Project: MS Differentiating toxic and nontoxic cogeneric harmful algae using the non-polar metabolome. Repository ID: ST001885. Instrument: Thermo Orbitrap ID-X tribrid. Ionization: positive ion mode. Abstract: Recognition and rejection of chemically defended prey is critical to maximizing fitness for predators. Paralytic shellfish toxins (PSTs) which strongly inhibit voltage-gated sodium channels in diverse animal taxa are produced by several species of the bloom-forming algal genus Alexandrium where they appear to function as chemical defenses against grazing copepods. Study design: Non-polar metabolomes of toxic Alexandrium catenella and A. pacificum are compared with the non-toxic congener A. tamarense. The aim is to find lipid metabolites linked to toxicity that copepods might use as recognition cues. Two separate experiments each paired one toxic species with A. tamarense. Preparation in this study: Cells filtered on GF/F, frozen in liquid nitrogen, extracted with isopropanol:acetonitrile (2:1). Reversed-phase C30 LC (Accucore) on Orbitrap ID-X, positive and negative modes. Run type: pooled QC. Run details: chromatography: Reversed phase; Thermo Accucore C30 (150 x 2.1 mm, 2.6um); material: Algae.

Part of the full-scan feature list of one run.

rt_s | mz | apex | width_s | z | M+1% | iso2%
142 | 980.719 | 1.2e6 | 2 | 1 | 71 | -
142 | 720.505 | 1.1e6 | 4 | 1 | 37 | -
142 | 510.488 | 1.1e6 | 4 | - | - | -
142 | 758.563 | 6.7e5 | 3 | - | - | -
142 | 825.567 | 6.5e5 | 3 | - | - | -
142 | 524.504 | 6.4e5 | 3 | - | - | -
142 | 843.577 | 5.4e5 | 3 | 1 | 67 | -
143 | 496.421 | 4.7e6 | 3 | 1 | 23 | -
143 | 899.634 | 2.1e6 | 3 | - | - | -
143 | 714.536 | 1.2e6 | 2 | - | - | -
143 | 748.407 | 1.2e6 | 3 | 1 | 48 | 45
143 | 828.604 | 9.4e5 | 2 | - | - | -
143 | 792.561 | 8.8e5 | 6 | 1 | 35 | -
143 | 836.586 | 8.5e5 | 3 | 1 | 48 | -
143 | 440.410 | 7.7e5 | 8 | - | - | -
143 | 807.556 | 6.6e5 | 3 | 1 | 52 | -
143 | 862.646 | 6.1e5 | 2 | 1 | 58 | -
143 | 501.376 | 1.7e6 | 3 | 1 | 27 | -
143 | 423.383 | 1.3e6 | 5 | - | - | -
143 | 668.473 | 7.5e5 | 4 | - | - | -
143 | 411.347 | 6.4e5 | 6 | - | - | -
143 | 1239.844 | 6.3e5 | 2 | - | - | -
143 | 748.534 | 6.2e5 | 5 | - | - | -
143 | 818.620 | 5.5e5 | 3 | - | - | -
144 | 452.395 | 2.4e6 | 3 | 1 | 25 | 13
144 | 864.583 | 1.5e6 | 9 | 1 | 45 | 23
144 | 670.510 | 1.2e6 | 3 | 1 | 40 | -
144 | 844.521 | 9.2e5 | 6 | - | - | -
144 | 851.608 | 7.0e5 | 3 | - | - | -
144 | 722.520 | 6.0e5 | 4 | - | - | -
145 | 708.543 | 4.1e6 | 3 | - | - | -
145 | 713.511 | 3.3e6 | 3 | 1 | 38 | -
145 | 846.573 | 3.3e6 | 8 | 1 | 46 | -
145 | 457.350 | 3.2e6 | 3 | 1 | 24 | -
145 | 685.578 | 2.7e6 | 3 | - | - | -
145 | 679.418 | 2.3e6 | 3 | 1 | 51 | -
145 | 703.588 | 2.3e6 | 3 | - | - | -
145 | 848.588 | 2.1e6 | 8 | 1 | 45 | -
145 | 815.527 | 2.0e6 | 3 | 1 | 52 | -
145 | 374.307 | 1.9e6 | 3 | 1 | 17 | -
145 | 406.329 | 1.7e6 | 4 | - | - | -
145 | 313.274 | 1.7e6 | 3 | - | - | -
145 | 920.586 | 1.6e6 | 3 | 1 | 67 | 27
145 | 896.556 | 1.5e6 | 10 | 1 | 53 | -
145 | 340.394 | 1.3e6 | 3 | 1 | 20 | -
145 | 475.376 | 1.2e6 | 3 | - | - | -
145 | 433.329 | 1.2e6 | 3 | - | - | -
145 | 427.195 | 1.1e6 | 3 | - | - | -
145 | 453.394 | 9.4e5 | 4 | 1 | 33 | -
145 | 712.430 | 8.7e5 | 3 | - | - | -
145 | 1360.070 | 8.6e5 | 2 | 1 | 56 | -
145 | 712.515 | 8.2e5 | 3 | - | - | -
145 | 348.311 | 8.2e5 | 3 | - | - | -
145 | 376.319 | 8.0e5 | 3 | - | - | -
145 | 173.448 | 7.4e5 | 10 | - | - | -
145 | 745.507 | 7.0e5 | 3 | - | - | -
145 | 850.498 | 6.6e5 | 2 | - | - | -
145 | 878.578 | 6.2e5 | 3 | - | - | -
145 | 533.255 | 6.1e5 | 3 | - | - | -
145 | 519.402 | 5.7e5 | 4 | - | - | -
145 | 928.615 | 5.7e5 | 5 | - | - | -
145 | 547.433 | 5.6e5 | 5 | - | - | -
145 | 505.386 | 5.6e5 | 4 | - | - | -
145 | 826.569 | 5.6e5 | 6 | 1 | 52 | 107
145 | 599.410 | 5.6e5 | 4 | - | - | -
145 | 707.503 | 5.5e5 | 3 | 1 | 73 | -
145 | 885.585 | 4.0e6 | 3 | 1 | 60 | -
145 | 674.463 | 3.0e6 | 3 | 1 | 55 | 17
145 | 413.324 | 2.0e6 | 3 | - | - | -
145 | 331.284 | 1.8e6 | 3 | 1 | 19 | -
145 | 626.484 | 1.2e6 | 3 | - | - | -
145 | 992.594 | 1.1e6 | 10 | - | - | -
145 | 774.594 | 9.9e5 | 3 | 1 | 44 | -
145 | 631.439 | 8.4e5 | 3 | - | - | -
145 | 391.342 | 8.2e5 | 4 | - | - | -
145 | 828.526 | 8.0e5 | 6 | 1 | 57 | -
145 | 784.578 | 7.7e5 | 5 | 1 | 37 | -
145 | 851.492 | 6.7e5 | 3 | - | - | -
145 | 833.481 | 6.6e5 | 4 | 1 | 59 | -
146 | 880.630 | 4.5e6 | 3 | 1 | 63 | 18
146 | 408.368 | 1.9e6 | 3 | - | - | -
146 | 846.536 | 1.3e6 | 4 | 1 | 67 | -
146 | 660.424 | 5.9e5 | 3 | 1 | 50 | -
146 | 714.605 | 5.8e5 | 6 | - | - | -
146 | 583.415 | 4.1e6 | 4 | 1 | 47 | 9
146 | 408.308 | 3.3e6 | 4 | 1 | 30 | -
146 | 902.614 | 2.2e6 | 10 | 1 | 78 | 21
146 | 717.545 | 1.9e6 | 3 | 1 | 37 | -
146 | 582.458 | 1.6e6 | 3 | 1 | 28 | -
146 | 730.568 | 1.1e6 | 3 | 1 | 42 | -
146 | 654.437 | 1.1e6 | 4 | 1 | 41 | -
146 | 587.413 | 9.4e5 | 2 | - | - | -
146 | 582.407 | 6.8e5 | 3 | - | - | -
146 | 659.392 | 5.5e5 | 3 | - | - | -
146 | 577.350 | 5.5e5 | 2 | - | - | -
147 | 918.609 | 3.5e6 | 7 | 1 | 63 | 21
147 | 778.502 | 2.0e6 | 3 | 1 | 40 | -
147 | 686.542 | 1.5e6 | 3 | 1 | 43 | -
147 | 364.342 | 1.5e6 | 3 | - | - | -
147 | 228.196 | 1.5e6 | 4 | - | - | -
147 | 643.436 | 1.4e6 | 3 | 1 | 52 | -
147 | 347.316 | 1.3e6 | 3 | 1 | 25 | -
147 | 735.556 | 1.2e6 | 4 | - | - | -
147 | 625.425 | 1.2e6 | 4 | - | - | -
147 | 338.342 | 9.8e5 | 11 | - | - | -
147 | 712.589 | 9.7e5 | 3 | 1 | 41 | -
147 | 572.395 | 8.5e5 | 3 | 1 | 37 | -
147 | 812.588 | 7.6e5 | 6 | 1 | 46 | -
147 | 481.425 | 6.5e5 | 6 | - | - | -
147 | 371.101 | 6.3e5 | 3 | - | - | -
147 | 395.352 | 6.3e5 | 4 | - | - | -
147 | 657.455 | 6.3e5 | 6 | - | - | -
147 | 730.600 | 6.1e5 | 3 | - | - | -
147 | 716.548 | 5.8e5 | 4 | - | - | -
147 | 369.298 | 5.6e5 | 3 | - | - | -
147 | 611.168 | 5.5e5 | 3 | - | - | -
147 | 802.583 | 2.8e6 | 3 | 1 | 49 | 14
147 | 960.633 | 2.3e6 | 4 | 1 | 70 | 24
147 | 798.573 | 1.4e6 | 6 | 1 | 60 | -
147 | 740.552 | 1.4e6 | 4 | 1 | 42 | -
147 | 900.598 | 1.3e6 | 3 | 1 | 68 | -
147 | 656.226 | 1.3e6 | 3 | 1 | 33 | -
147 | 384.347 | 7.5e5 | 12 | 1 | 33 | -
147 | 774.552 | 7.2e5 | 3 | 1 | 47 | -
147 | 641.381 | 6.5e5 | 3 | - | - | -
147 | 543.387 | 6.4e5 | 2 | - | - | -
147 | 392.373 | 6.2e5 | 2 | - | - | -
147 | 829.542 | 6.1e5 | 3 | - | - | -
148 | 818.578 | 4.2e6 | 6 | 1 | 43 | 12
148 | 882.586 | 2.6e6 | 3 | 1 | 49 | 31
148 | 642.515 | 2.5e6 | 3 | 1 | 26 | -
148 | 800.567 | 1.6e6 | 3 | 1 | 57 | -
148 | 578.408 | 1.2e6 | 10 | 1 | 33 | -
148 | 608.473 | 1.2e6 | 4 | 1 | 39 | -
148 | 498.452 | 1.1e6 | 7 | 1 | 31 | -
148 | 538.431 | 1.1e6 | 3 | 1 | 28 | -
148 | 583.364 | 1.0e6 | 8 | - | - | -
148 | 503.407 | 6.9e5 | 5 | 1 | 41 | -
148 | 643.397 | 6.2e5 | 8 | - | - | -
148 | 778.525 | 2.8e6 | 4 | 1 | 55 | 18
148 | 696.526 | 1.9e6 | 4 | 1 | 39 | -
148 | 681.434 | 1.4e6 | 4 | 1 | 51 | -
148 | 719.450 | 1.2e6 | 3 | - | - | -
148 | 926.635 | 9.5e5 | 4 | 1 | 66 | -
148 | 494.405 | 8.1e5 | 3 | - | - | -
148 | 746.520 | 6.8e5 | 4 | 1 | 58 | -
148 | 432.388 | 6.3e5 | 8 | - | - | -
149 | 676.478 | 3.5e6 | 3 | 1 | 41 | -
149 | 598.489 | 2.6e6 | 3 | 1 | 36 | -
149 | 704.510 | 2.5e6 | 3 | 1 | 45 | -
149 | 802.583 | 2.4e6 | 4 | - | - | -
149 | 742.526 | 1.7e6 | 3 | 1 | 49 | -
149 | 714.494 | 1.2e6 | 4 | 1 | 44 | -
149 | 526.483 | 1.2e6 | 6 | - | - | -
149 | 866.578 | 1.0e6 | 3 | 1 | 65 | -
149 | 883.570 | 9.8e5 | 3 | 1 | 36 | -
149 | 878.614 | 9.0e5 | 3 | - | - | -
149 | 568.530 | 6.9e5 | 6 | 1 | 37 | -
149 | 978.666 | 5.7e5 | 2 | 1 | 56 | -
149 | 910.556 | 5.6e5 | 3 | 1 | 62 | -
150 | 788.567 | 4.2e6 | 2 | 1 | 52 | 14
150 | 888.599 | 4.0e6 | 9 | 1 | 61 | 26
150 | 664.478 | 3.0e6 | 3 | 1 | 35 | -
150 | 902.395 | 2.5e6 | 3 | 1 | 57 | 21
150 | 746.557 | 2.2e6 | 3 | 1 | 43 | -
150 | 760.572 | 1.5e6 | 4 | 1 | 47 | 13
150 | 930.426 | 1.2e6 | 3 | 1 | 71 | 21
150 | 713.462 | 1.0e6 | 3 | 1 | 42 | 102
150 | 409.452 | 1.0e6 | 3 | 1 | 30 | -
150 | 972.473 | 9.4e5 | 3 | 1 | 78 | 34
150 | 986.488 | 8.0e5 | 3 | 1 | 52 | -
150 | 564.447 | 7.8e5 | 3 | - | - | -
150 | 512.467 | 7.5e5 | 9 | 1 | 38 | -
150 | 904.593 | 4.1e6 | 6 | 1 | 65 | 24
150 | 764.487 | 3.8e6 | 3 | 1 | 51 | 29
150 | 804.562 | 3.8e6 | 8 | 1 | 48 | 13
150 | 554.463 | 3.4e6 | 3 | 1 | 26 | -
150 | 886.583 | 2.5e6 | 4 | 1 | 74 | -
150 | 700.478 | 1.6e6 | 4 | 1 | 57 | -
150 | 770.557 | 7.8e5 | 3 | 1 | 44 | -
150 | 760.536 | 7.2e5 | 3 | 1 | 44 | -
150 | 638.442 | 6.0e5 | 7 | 1 | 43 | -
150 | 784.572 | 5.8e5 | 4 | - | - | -
150 | 885.368 | 5.7e5 | 4 | 1 | 53 | -
150 | 656.452 | 5.6e5 | 7 | - | - | -
150 | 520.421 | 5.6e5 | 3 | 1 | 41 | -
150 | 642.494 | 5.5e5 | 4 | - | - | -
151 | 652.500 | 1.8e6 | 3 | 1 | 48 | -
151 | 406.217 | 9.1e5 | 14 | - | - | -
151 | 862.604 | 8.2e5 | 10 | - | - | -
151 | 705.434 | 7.7e5 | 3 | - | - | -
151 | 844.594 | 6.9e5 | 7 | 1 | 47 | -
151 | 619.418 | 5.8e5 | 5 | - | - | -
151 | 510.436 | 3.7e6 | 3 | 1 | 25 | -
151 | 431.384 | 2.6e6 | 8 | - | - | -
151 | 409.329 | 1.8e6 | 3 | 1 | 22 | -
151 | 787.555 | 1.4e6 | 7 | - | - | -
151 | 756.541 | 1.2e6 | 3 | 1 | 54 | -
151 | 868.570 | 1.0e6 | 6 | - | - | -
151 | 473.431 | 9.1e5 | 8 | 1 | 32 | -
151 | 404.373 | 7.5e5 | 3 | - | - | -
151 | 940.651 | 5.8e5 | 3 | - | - | -
152 | 964.651 | 1.3e6 | 3 | 1 | 68 | 21
152 | 780.541 | 6.0e5 | 4 | 1 | 74 | -
152 | 317.247 | 5.7e5 | 2 | - | - | -
152 | 626.429 | 5.4e5 | 5 | - | - | -
152 | 728.510 | 2.0e6 | 6 | 1 | 53 | -
152 | 854.614 | 6.8e5 | 3 | 1 | 58 | -
152 | 606.440 | 6.6e5 | 9 | - | - | -
153 | 466.410 | 3.5e6 | 3 | 1 | 29 | -
153 | 500.373 | 3.0e6 | 3 | 1 | 28 | -
153 | 950.635 | 5.3e5 | 3 | 1 | 67 | -
153 | 962.648 | 1.6e6 | 3 | 1 | 65 | -
153 | 934.617 | 1.3e6 | 3 | 1 | 66 | 37
153 | 608.473 | 1.2e6 | 3 | - | - | -
154 | 786.552 | 2.5e6 | 8 | - | - | -
154 | 312.326 | 1.4e6 | 5 | 1 | 22 | -
154 | 917.591 | 1.3e6 | 3 | 1 | 62 | 29
154 | 714.446 | 1.1e6 | 3 | 1 | 33 | -
154 | 658.468 | 7.3e5 | 3 | - | - | -
154 | 522.436 | 5.8e5 | 3 | 1 | 23 | -
154 | 471.366 | 5.3e5 | 4 | - | - | -
154 | 422.384 | 2.3e6 | 4 | 1 | 23 | -
154 | 830.578 | 1.5e6 | 4 | 1 | 50 | -
154 | 702.494 | 1.3e6 | 4 | 1 | 39 | 10
154 | 427.339 | 7.9e5 | 3 | - | - | -
154 | 405.357 | 7.5e5 | 4 | - | - | -
154 | 730.526 | 7.0e5 | 3 | 1 | 48 | -
154 | 628.472 | 6.7e5 | 3 | 1 | 55 | -
154 | 450.415 | 6.0e5 | 3 | - | - | -
154 | 772.572 | 5.8e5 | 3 | 1 | 72 | -
154 | 834.609 | 5.6e5 | 5 | 1 | 50 | -
155 | 926.635 | 1.7e6 | 3 | 1 | 61 | 21
155 | 802.477 | 6.6e5 | 4 | 1 | 50 | -
156 | 583.415 | 3.3e6 | 7 | 1 | 47 | -
156 | 838.604 | 1.4e6 | 3 | 1 | 44 | 29
156 | 974.583 | 1.3e6 | 4 | - | - | -
156 | 848.588 | 1.1e6 | 8 | - | - | -
156 | 728.567 | 7.6e5 | 3 | - | - | -
156 | 640.457 | 6.5e5 | 7 | 1 | 42 | -
156 | 776.462 | 2.6e6 | 3 | 1 | 39 | 9
156 | 395.388 | 2.2e6 | 4 | 1 | 41 | -
156 | 1875.071 | 2.2e6 | 3 | 1 | 119 | 68
156 | 546.437 | 1.2e6 | 4 | 1 | 21 | -
156 | 852.599 | 8.9e5 | 4 | 1 | 51 | -
156 | 412.415 | 7.1e5 | 4 | - | - | -
156 | 652.478 | 5.5e5 | 4 | - | - | -
157 | 678.494 | 1.9e6 | 4 | 1 | 47 | -
157 | 378.358 | 1.7e6 | 3 | 1 | 28 | -
157 | 361.331 | 1.4e6 | 3 | - | - | -
157 | 766.526 | 1.3e6 | 4 | 1 | 49 | -
157 | 564.447 | 9.0e5 | 3 | 1 | 37 | -
157 | 293.248 | 8.3e5 | 3 | - | - | -
157 | 828.547 | 5.6e5 | 3 | 1 | 49 | -
157 | 436.342 | 1.7e6 | 4 | 1 | 26 | -
157 | 806.557 | 1.7e6 | 3 | 1 | 55 | -
157 | 776.438 | 1.0e6 | 4 | 1 | 43 | -
157 | 769.507 | 8.0e5 | 3 | 1 | 57 | -
157 | 492.405 | 7.4e5 | 3 | 1 | 28 | -
158 | 843.558 | 4.1e6 | 3 | 1 | 51 | 15
158 | 478.389 | 1.4e6 | 3 | 1 | 33 | -
158 | 767.509 | 8.1e5 | 4 | - | - | -
158 | 342.350 | 7.9e5 | 3 | - | - | -
158 | 414.442 | 7.6e5 | 2 | - | - | -
158 | 612.505 | 7.5e5 | 2 | - | - | -
158 | 703.508 | 5.4e5 | 3 | - | - | -
158 | 363.335 | 3.9e6 | 3 | 1 | 22 | -
158 | 992.682 | 3.2e6 | 3 | 1 | 77 | 26
158 | 704.510 | 2.1e6 | 4 | 1 | 44 | -
158 | 806.534 | 2.0e6 | 2 | 1 | 47 | 23
158 | 826.604 | 1.9e6 | 4 | 1 | 54 | 17
158 | 744.541 | 1.6e6 | 2 | 1 | 52 | -
158 | 753.612 | 1.6e6 | 3 | 1 | 42 | -
158 | 455.334 | 1.3e6 | 3 | 1 | 30 | -
158 | 385.390 | 1.2e6 | 3 | - | - | -
158 | 683.450 | 1.0e6 | 4 | - | - | -
158 | 730.245 | 9.6e5 | 2 | - | - | -
158 | 478.410 | 8.6e5 | 3 | - | - | -
158 | 848.513 | 8.1e5 | 3 | 1 | 55 | -
158 | 681.495 | 7.0e5 | 4 | 2 | 58 | -
158 | 465.430 | 6.6e5 | 6 | 1 | 42 | -
158 | 284.295 | 6.5e5 | 3 | - | - | -
158 | 657.497 | 6.1e5 | 7 | 1 | 42 | -
158 | 826.532 | 5.9e5 | 3 | - | - | -
158 | 482.457 | 5.4e5 | 3 | - | - | -
159 | 936.569 | 2.7e6 | 3 | 1 | 55 | 18
159 | 703.680 | 1.8e6 | 3 | 1 | 63 | -
159 | 805.566 | 1.5e6 | 4 | - | - | -
159 | 343.263 | 1.1e6 | 3 | - | - | -
159 | 789.636 | 1.1e6 | 4 | 1 | 44 | -
159 | 854.635 | 9.5e5 | 3 | 1 | 46 | -
159 | 869.574 | 8.7e5 | 9 | - | - | -
159 | 818.578 | 7.7e5 | 4 | - | - | -
159 | 822.529 | 6.5e5 | 6 | - | - | -
159 | 1878.085 | 6.2e5 | 4 | - | - | -
159 | 495.441 | 5.9e5 | 8 | - | - | -
159 | 922.560 | 5.8e5 | 9 | - | - | -
159 | 754.526 | 5.5e5 | 6 | - | - | -
159 | 733.465 | 3.8e6 | 4 | 1 | 54 | 13
159 | 1884.057 | 8.9e5 | 5 | - | - | -
159 | 439.378 | 7.2e5 | 3 | - | - | -
159 | 1032.662 | 7.0e5 | 4 | 1 | 78 | -
159 | 880.594 | 5.8e5 | 4 | - | - | -
160 | 976.599 | 3.2e6 | 4 | 1 | 43 | 16
160 | 990.703 | 1.1e6 | 4 | 1 | 66 | -
160 | 1018.646 | 9.8e5 | 3 | 1 | 62 | -
160 | 755.521 | 9.0e5 | 3 | 1 | 56 | -
160 | 173.449 | 8.4e5 | 3 | - | - | -
160 | 1879.604 | 8.2e5 | 3 | 1 | 89 | -
160 | 644.489 | 6.4e5 | 7 | - | - | -
160 | 333.242 | 5.7e5 | 4 | - | - | -
160 | 975.568 | 5.7e5 | 5 | - | - | -
161 | 868.570 | 1.6e6 | 4 | - | - | -
161 | 798.588 | 1.4e6 | 6 | 1 | 53 | -
161 | 607.436 | 1.3e6 | 5 | 1 | 43 | -
161 | 875.584 | 1.3e6 | 3 | 1 | 50 | -
161 | 593.441 | 1.1e6 | 2 | - | - | -
161 | 1709.011 | 1.0e6 | 3 | 1 | 91 | 79
161 | 726.552 | 9.9e5 | 4 | 1 | 40 | -
161 | 1803.072 | 7.0e5 | 3 | 1 | 64 | -
161 | 880.540 | 6.9e5 | 4 | 1 | 75 | 45
161 | 769.489 | 6.2e5 | 4 | 1 | 39 | -
161 | 756.541 | 1.4e6 | 6 | 1 | 57 | -
161 | 708.484 | 1.2e6 | 7 | - | - | -
161 | 709.487 | 9.3e5 | 4 | - | - | -
161 | 684.484 | 7.5e5 | 6 | 1 | 50 | -
161 | 976.651 | 6.1e5 | 5 | 1 | 66 | -
161 | 502.410 | 6.1e5 | 6 | - | - | -
162 | 368.425 | 4.5e6 | 4 | 1 | 24 | -
162 | 766.583 | 2.7e6 | 3 | 1 | 43 | -
162 | 660.484 | 9.7e5 | 7 | - | - | -
162 | 812.604 | 8.1e5 | 6 | - | - | -
162 | 1885.061 | 8.0e5 | 6 | 1 | 82 | -
162 | 813.607 | 7.5e5 | 4 | - | - | -
162 | 808.573 | 6.9e5 | 2 | 1 | 55 | 89
162 | 655.489 | 6.6e5 | 2 | - | - | -
162 | 974.564 | 5.9e5 | 6 | - | - | -
162 | 864.693 | 5.7e5 | 3 | 1 | 59 | -
162 | 828.599 | 3.7e6 | 3 | 1 | 47 | -
162 | 633.434 | 2.8e6 | 5 | 1 | 48 | 13
162 | 748.536 | 1.2e6 | 3 | 1 | 44 | -
162 | 654.494 | 9.1e5 | 6 | 1 | 42 | -
162 | 690.473 | 6.4e5 | 5 | 1 | 58 | -
162 | 820.572 | 6.1e5 | 3 | 1 | 71 | -
162 | 869.648 | 5.9e5 | 3 | 1 | 58 | -
162 | 594.445 | 5.4e5 | 3 | - | - | -
163 | 792.541 | 4.6e6 | 4 | 1 | 53 | -
163 | 656.510 | 2.4e6 | 3 | 1 | 46 | -
163 | 698.557 | 2.3e6 | 3 | 1 | 41 | -
163 | 712.573 | 1.5e6 | 3 | 1 | 47 | -
163 | 770.557 | 9.5e5 | 3 | 1 | 37 | -
163 | 538.145 | 9.1e5 | 3 | 1 | 35 | 36
163 | 724.557 | 7.3e5 | 4 | 1 | 49 | -
163 | 654.515 | 6.9e5 | 3 | - | - | -
163 | 800.567 | 6.0e5 | 4 | 1 | 50 | -
163 | 583.415 | 4.2e6 | 5 | 1 | 38 | 9
163 | 413.266 | 3.6e6 | 4 | 1 | 24 | -
163 | 416.373 | 3.5e6 | 4 | 1 | 22 | -
163 | 436.342 | 3.2e6 | 3 | 1 | 37 | -
163 | 393.298 | 3.0e6 | 4 | 1 | 21 | -
163 | 730.583 | 2.0e6 | 3 | 1 | 54 | -
163 | 478.389 | 1.6e6 | 4 | 1 | 44 | -
163 | 388.342 | 1.4e6 | 9 | 1 | 32 | -
163 | 492.405 | 1.3e6 | 3 | 1 | 35 | -
163 | 866.635 | 1.2e6 | 3 | 1 | 58 | -
163 | 458.420 | 9.9e5 | 4 | 1 | 22 | -
163 | 611.452 | 6.0e5 | 3 | - | - | -
164 | 625.425 | 1.3e6 | 6 | 1 | 49 | -
164 | 610.489 | 5.9e5 | 3 | - | - | -
164 | 279.159 | 5.8e5 | 8 | - | - | -
164 | 434.384 | 5.7e5 | 3 | - | - | -
164 | 565.404 | 5.6e5 | 6 | 1 | 38 | -
164 | 697.444 | 5.4e5 | 4 | 1 | 45 | -
164 | 746.596 | 2.2e6 | 3 | - | - | -
164 | 666.369 | 2.0e6 | 3 | 1 | 41 | -
164 | 764.606 | 1.2e6 | 3 | - | - | -
164 | 715.455 | 1.2e6 | 3 | 1 | 49 | -
164 | 402.339 | 1.1e6 | 2 | - | - | -
164 | 864.656 | 1.0e6 | 4 | 1 | 62 | -
164 | 647.428 | 6.4e5 | 2 | - | - | -
164 | 1080.798 | 5.9e5 | 4 | - | - | -
164 | 341.305 | 5.6e5 | 4 | - | - | -
165 | 760.647 | 4.5e6 | 3 | 1 | 49 | -
165 | 381.298 | 4.5e6 | 2 | 1 | 27 | -
165 | 708.416 | 3.2e6 | 3 | 1 | 39 | 10
165 | 621.311 | 3.0e6 | 3 | 1 | 33 | -
165 | 643.293 | 2.8e6 | 3 | 1 | 34 | -
165 | 710.499 | 2.5e6 | 6 | 1 | 54 | 14
165 | 722.431 | 2.5e6 | 3 | 1 | 41 | -
165 | 647.450 | 2.1e6 | 3 | 1 | 38 | 18
165 | 739.606 | 1.7e6 | 2 | 1 | 32 | -
165 | 741.640 | 1.3e6 | 2 | - | - | -
165 | 759.651 | 1.2e6 | 2 | - | - | -
165 | 396.347 | 1.0e6 | 3 | 1 | 26 | -
165 | 359.316 | 9.5e5 | 3 | - | - | -
165 | 777.456 | 8.6e5 | 2 | 1 | 55 | -
165 | 714.552 | 7.5e5 | 3 | 1 | 30 | -
165 | 540.499 | 7.4e5 | 11 | - | - | -
165 | 376.342 | 7.1e5 | 3 | - | - | -
165 | 694.466 | 7.0e5 | 3 | 1 | 41 | -
